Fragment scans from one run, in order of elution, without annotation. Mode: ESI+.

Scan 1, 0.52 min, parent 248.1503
248.1505:100 118.0865:16 189.0746:14 246.1337:8 116.0703:6 132.1035:6 144.0999:6

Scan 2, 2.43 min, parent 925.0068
922.0110:100 923.0173:30 789.9885:6 565.9746:4 922.1868:3 321.9367:2

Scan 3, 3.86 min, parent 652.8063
652.8047:100 129.1017:33 226.1172:11 258.1426:10 544.2107:10 213.0859:9 240.1411:8 447.1529:7 415.1657:7 516.2022:6 389.2431:6 244.1290:6 344.1275:6 227.1213:6 130.0884:6 227.0703:6 225.1230:5 518.2939:5

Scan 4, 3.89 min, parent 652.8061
652.8068:100 129.1028:40 344.1254:14 415.1626:11 147.1135:10 244.1268:10 198.1258:9 226.1191:8 276.1566:8 389.2378:7 201.0846:7 213.0859:6 545.2140:6 544.2082:6 258.1421:5 227.0685:5 277.1249:5 130.0866:5

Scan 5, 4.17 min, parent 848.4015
848.4046:100 129.1019:30 244.1312:28 226.1168:20 147.1121:14 537.3108:13 373.1746:11 846.4126:9 130.1063:9 337.1410:9 808.0124:9 661.6203:9 725.8547:9 726.3770:8 666.3524:8 185.0906:8 774.8607:8 845.4526:7

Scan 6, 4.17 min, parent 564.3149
129.1029:100 240.1342:40 262.1388:34 564.3177:32 213.0873:31 409.2083:26 147.1104:23 344.1255:21 226.1191:18 244.1291:17 130.0867:16 241.1334:16 369.1839:16 391.1973:15 415.1653:14 258.1474:14 215.1411:13 243.1336:13

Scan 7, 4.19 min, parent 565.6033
565.6065:100 129.1027:36 240.1342:15 226.1170:13 213.0860:10 102.0557:9 201.0860:9 262.1367:9 147.1146:7 409.2096:6 185.0891:6 244.1275:6 130.1052:6 215.1433:6 344.1276:5 415.1666:4 332.1256:4 373.1721:4

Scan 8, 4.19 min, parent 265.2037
265.2042:100 244.1805:44 235.1750:15 198.1558:9 207.1628:7 206.1704:5 245.1817:3 256.1972:3 236.1802:2 161.1326:2 205.1631:2 121.1066:2 215.1775:2 149.0927:2 214.1776:1 145.0996:1 140.1082:1 107.0861:1

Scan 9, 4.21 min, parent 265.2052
265.2052:100 244.1807:55 235.1749:15 198.1559:14 207.1618:7 256.1985:5 206.1718:3 245.1835:2 214.1685:2 205.1638:2 126.0911:2 112.1121:2 161.1316:1 157.1012:1 236.1780:1 110.0954:1 119.0839:1

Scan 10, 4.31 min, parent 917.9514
711.8644:100 916.2385:66 265.1218:62 785.4139:52

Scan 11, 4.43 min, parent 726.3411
726.3409:100 129.1026:61 226.1173:22 244.1273:21 240.1325:19 415.1673:12 344.1245:11 294.1828:9 723.8403:9 209.0915:8 544.2078:8 657.2866:7 332.1283:7 355.1580:7 130.1054:7 201.0858:7 423.2229:7 245.1342:6

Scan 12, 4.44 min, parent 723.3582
129.1028:100 544.2045:24 240.1328:23 226.1167:22 294.1821:20 723.3596:18 415.1673:18 265.1165:17 405.2152:17 213.0886:16 244.1272:15 344.1289:14 337.1477:12 201.0832:12 721.3555:12 258.1420:12 658.2920:12 545.2175:10

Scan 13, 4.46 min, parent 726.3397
726.3397:100 129.1028:60 294.1831:24 240.1356:23 544.2103:14 344.1293:11 226.1199:10 244.1300:9 405.2153:8 415.1653:7 423.2304:7 102.0536:7 130.1046:7 213.0894:6 658.2918:6 227.0674:5 716.2872:5 447.1553:5

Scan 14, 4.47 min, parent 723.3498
129.1026:100 226.1211:52 244.1295:51 240.1362:46 294.1811:38 415.1626:26 544.2143:25 405.2019:23 344.1221:20 545.2041:20 536.3052:20 673.3175:18 437.2042:18 209.0929:17 486.2042:17 276.1627:16 291.0751:16 265.1154:15

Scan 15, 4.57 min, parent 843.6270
328.1145:100 267.1331:81 491.1768:81 217.0782:69 346.1224:60 166.0875:59 245.0795:55 509.1969:51 687.3472:47 816.3853:45 265.1163:44 608.2542:42 843.6351:40 763.3564:34 249.1279:32 609.2663:31 237.1187:31 836.3579:30

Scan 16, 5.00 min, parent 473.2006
473.2012:100 112.1110:9 434.2889:9 135.1180:6 287.2006:6 227.1844:5 147.1183:5

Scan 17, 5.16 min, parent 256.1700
167.0875:100 165.0708:29 152.0630:28 168.0895:20 166.0777:13 153.0664:3

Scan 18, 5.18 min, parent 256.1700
167.0875:100 165.0709:21 152.0631:21 168.0895:15 166.0771:10 153.0668:2

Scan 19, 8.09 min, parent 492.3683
492.3717:100 184.0738:73 104.1066:27 478.3257:13 166.0613:8 124.9976:7 258.1090:6

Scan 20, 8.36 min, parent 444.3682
444.3689:100 144.1019:8

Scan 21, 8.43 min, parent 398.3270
398.3258:100 340.2529:7 341.2617:6 339.2566:6 144.1009:6

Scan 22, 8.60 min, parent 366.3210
349.2953:100 195.1223:40 350.2987:17 133.0840:16 243.2300:11 177.1127:9 351.3039:8 151.0948:8 199.2120:6 155.1815:6 287.2640:5 305.2706:5

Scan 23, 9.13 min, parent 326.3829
326.3821:100 186.2238:33 187.2254:3 184.2070:3

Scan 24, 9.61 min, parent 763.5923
184.0735:100 760.5856:22 759.5703:13 185.0757:12 761.5884:11 125.0003:3 186.0734:2 187.0804:2

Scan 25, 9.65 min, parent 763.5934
184.0747:100 760.5787:20 759.5760:18 761.5864:15 185.0762:8 186.0770:5 754.5491:2 124.9987:2

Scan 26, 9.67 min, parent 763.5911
184.0735:100 759.5703:22 760.5795:22 761.5840:11 185.0757:8 186.0753:7 124.9994:4 754.5295:2

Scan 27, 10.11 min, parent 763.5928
184.0744:100 760.5783:24 759.5732:19 185.0765:13 761.5848:11 124.9997:3 186.0790:3 763.5984:2

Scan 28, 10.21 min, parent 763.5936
184.0738:100 760.5799:23 761.5847:15 759.5714:14 185.0767:13 186.0770:4 124.9985:3

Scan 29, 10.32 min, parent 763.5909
184.0741:100 760.5781:24 759.5733:17 761.5908:14 185.0766:10 186.0777:4 125.0015:3

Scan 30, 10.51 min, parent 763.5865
184.0752:100 760.5853:16 759.5778:11 185.0778:10 761.5895:8 186.0784:3 125.0013:3

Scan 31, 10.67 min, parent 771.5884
184.0729:100 767.5715:24 768.5770:22 771.5916:16 185.0752:14 628.5419:13 769.5737:8 627.5286:6 124.9964:5 186.0782:5 146.9811:4 754.5284:4 766.5481:4

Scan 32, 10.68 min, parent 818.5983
184.0722:100 818.5983:19 758.5466:13 146.9823:12 816.5717:10 815.6771:8 815.5479:8 635.5106:6 185.0709:6 814.5678:5

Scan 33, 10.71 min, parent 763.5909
184.0741:100 759.5708:15 760.5738:14 185.0761:13 761.5873:10 124.9999:3

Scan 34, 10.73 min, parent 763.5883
184.0739:100 760.5818:14 759.5710:14 185.0759:12 761.5839:7 124.9991:5

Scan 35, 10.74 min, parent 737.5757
184.0741:100 734.5653:41 185.0767:19 735.5682:18 733.5557:16 186.0791:4 125.0010:4 146.9799:2 737.5746:2

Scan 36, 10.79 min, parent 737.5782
184.0737:100 734.5641:42 733.5560:20 735.5675:14 185.0761:14 124.9984:9 186.0766:4 146.9813:3 361.2736:2

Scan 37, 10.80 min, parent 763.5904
184.0746:100 760.5820:13 759.5737:12 185.0770:9 761.5828:7 125.0004:4 186.0781:2

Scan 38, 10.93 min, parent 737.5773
184.0744:100 734.5682:49 735.5752:28 733.5596:12 185.0778:8 146.9843:5 125.0001:4 186.0769:4

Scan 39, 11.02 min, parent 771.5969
184.0735:100 767.5869:32 185.0782:16 768.5750:13 627.5358:13 341.3061:11 628.5335:11 769.5792:10 758.5703:8 146.9796:8 125.0012:7 755.5196:6 629.5375:6 597.4906:6 186.0812:6

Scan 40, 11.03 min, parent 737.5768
184.0742:100 734.5692:32 735.5724:18 185.0794:10 733.5601:7 124.9983:7 186.0814:5

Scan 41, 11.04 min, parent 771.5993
184.0740:100 768.5738:30 767.5757:27 185.0798:21 629.5382:12 146.9813:11 769.5770:10 627.5348:9 341.3042:7 771.6039:7 759.5865:7 758.5689:5

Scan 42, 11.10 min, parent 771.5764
184.0735:100 627.5310:20 767.5751:18 769.5681:15 768.5672:11 124.9989:10 628.5270:9 758.5653:6 629.5374:5 185.0753:5 755.5204:5 146.9806:4 575.5080:4

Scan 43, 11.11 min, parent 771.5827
184.0742:100 767.5798:19 627.5372:19 185.0768:18 768.5704:17 146.9833:15 769.5675:13 628.5371:12 758.5698:8 125.0011:7 186.0764:6 597.4910:6 575.5080:6 166.0629:6 598.4767:5 754.5245:4

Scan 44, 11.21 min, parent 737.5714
184.0729:100 734.5677:29 735.5742:19 733.5455:19 185.0749:13 104.1097:6 186.0760:5 146.9827:5

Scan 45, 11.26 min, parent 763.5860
184.0734:100 759.5742:18 760.5789:12 185.0766:12 761.5823:8 124.9996:3 186.0764:3

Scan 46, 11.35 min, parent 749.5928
184.0731:100 185.0757:10 746.5784:8 125.0013:8 389.3034:6 745.5914:6 146.9815:5

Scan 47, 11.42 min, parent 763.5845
184.0740:100 760.5842:18 759.5701:18 761.5831:15 185.0769:13 124.9992:6 186.0785:4 763.5817:3 697.5293:3 514.4645:2

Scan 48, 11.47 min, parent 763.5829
184.0740:100 760.5770:21 761.5786:16 759.5657:14 185.0754:10 124.9993:5 578.5202:3 697.5275:3 577.5656:2 166.0630:2 186.0788:2

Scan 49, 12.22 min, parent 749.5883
184.0739:100 746.5761:23 185.0779:18 747.5792:17 745.5960:13 361.2770:12 203.1822:8 749.5976:8 339.2880:7 186.0758:6 362.2674:5 337.2746:5 392.2903:5 735.4920:5 125.0032:5 294.3206:4

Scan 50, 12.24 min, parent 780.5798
184.0747:100 778.5405:21 780.5873:11 185.0805:6 361.2796:4

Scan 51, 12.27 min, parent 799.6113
184.0748:100 796.6154:18 795.6189:16 797.6219:15 185.0742:10 796.5264:7 186.0769:6 795.5158:6 339.2875:6 459.2379:5 361.2791:4 799.6058:4 363.2942:4

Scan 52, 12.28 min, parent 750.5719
184.0739:100 748.5903:12 185.0762:11 392.2894:8 361.2786:8 747.5773:7 746.5764:7 186.0776:6 337.2792:6 307.2987:5 313.2750:4 362.2769:4

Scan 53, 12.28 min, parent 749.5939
184.0745:100 747.5868:14 337.2781:11 745.5989:10 746.5844:9 125.0011:8 339.2908:7 361.2796:6 311.2614:6 749.6026:5 185.0795:5 611.5324:5 294.3157:4 392.2937:4 186.0767:4 338.2813:3 313.2780:3

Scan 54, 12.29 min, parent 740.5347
184.0743:100 598.4924:14 597.4837:14 738.5106:13 313.2729:11 311.2576:10 185.0791:9 124.9995:6

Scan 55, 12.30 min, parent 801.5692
184.0739:100 798.6138:11 185.0719:9 797.6260:7 195.0090:5

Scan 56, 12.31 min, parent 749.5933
184.0744:100 746.5790:22 747.5881:14 185.0800:11 745.5891:11 313.2695:6 361.2719:4 146.9793:4 561.4750:4 392.2888:3

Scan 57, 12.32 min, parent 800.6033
184.0746:100 798.6127:21 796.6171:16 797.6312:15 185.0781:6 125.0003:6 339.2923:5

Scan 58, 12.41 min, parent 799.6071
184.0737:100 185.0746:18 796.6140:14 797.6257:14 125.0003:8 799.6183:7 795.6039:4 795.5163:4

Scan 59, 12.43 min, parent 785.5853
184.0739:100 599.5044:38 313.2742:13 600.5062:12 185.0768:7 785.5881:6 239.2364:6 782.5613:6 783.5675:5 783.6280:4 361.2796:4 125.0032:4 781.5566:3 186.0787:3 203.1798:3 314.2744:3 337.2629:3 339.2805:3

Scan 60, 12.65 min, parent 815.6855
184.0735:100 811.5976:44 812.6065:32 185.0750:23 625.5195:20 813.6104:15 813.6842:10 339.2908:8 626.5316:8 186.0770:7 629.5531:6 340.2870:6 363.2910:5 361.2723:5 627.5259:5 124.9987:5 507.3755:5

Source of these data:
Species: Homo sapiens
Mass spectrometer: maXis
Study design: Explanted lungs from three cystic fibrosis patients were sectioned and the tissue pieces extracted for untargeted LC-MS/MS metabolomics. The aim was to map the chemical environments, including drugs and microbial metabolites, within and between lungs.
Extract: ethyl acetate:methanol:water 2:2:1
Material: lung tissue
Clinical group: cystic fibrosis
Data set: Cystic Fibrosis Human lung tissue
Tags: cystic fibrosis, human tissue, lung
Accession: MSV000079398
